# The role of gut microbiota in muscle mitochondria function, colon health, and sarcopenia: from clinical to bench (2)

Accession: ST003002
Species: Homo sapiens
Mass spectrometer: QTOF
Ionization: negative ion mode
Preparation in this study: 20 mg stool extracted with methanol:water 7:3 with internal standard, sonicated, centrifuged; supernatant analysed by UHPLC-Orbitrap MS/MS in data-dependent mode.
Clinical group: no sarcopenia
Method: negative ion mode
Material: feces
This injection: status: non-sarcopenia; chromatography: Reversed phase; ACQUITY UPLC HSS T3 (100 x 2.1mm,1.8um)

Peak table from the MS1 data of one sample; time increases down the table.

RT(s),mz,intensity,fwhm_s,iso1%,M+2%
52,171.031,4.5e2,18,-,-
52,98.026,4.4e2,3,-,-
52,126.056,4.3e2,4,-,-
52,495.180,3.8e2,2,-,-
52,109.030,3.7e2,5,-,-
52,116.035,3.6e2,3,-,-
52,202.951,1.2e3,2,-,-
52,287.078,9.0e2,5,-,-
52,386.093,5.9e2,11,-,-
52,93.002,5.8e2,2,-,-
52,185.047,5.2e2,4,-,-
52,277.091,4.6e2,4,-,-
52,139.041,4.5e2,2,-,-
52,489.180,3.6e2,3,-,-
52,321.051,3.6e2,2,-,-
52,404.098,3.3e2,4,-,-
53,199.061,5.8e2,2,-,-
53,197.067,5.3e2,3,-,-
53,374.127,4.5e2,3,-,-
53,218.946,1.1e3,2,-,-
53,180.067,9.7e2,4,-,-
53,178.960,7.3e2,3,-,-
53,148.044,4.6e2,6,-,-
53,368.082,3.8e2,6,-,-
54,219.978,5.3e2,7,-,-
54,236.948,4.8e2,2,-,-
54,108.020,3.9e2,3,-,-
54,221.024,3.8e2,2,-,-
54,194.937,5.7e2,6,-,-
55,186.077,7.9e2,8,-,-
55,146.966,7.3e2,5,-,-
55,311.090,5.9e2,4,-,-
55,140.072,4.8e2,5,-,-
55,173.012,3.5e2,3,-,-
55,232.901,2.8e2,5,-,-
55,348.224,6.2e2,2,-,-
55,287.050,3.8e2,5,-,-
56,269.068,4.5e2,10,-,-
56,269.922,3.2e2,2,-,-
56,290.043,4.0e2,3,-,-
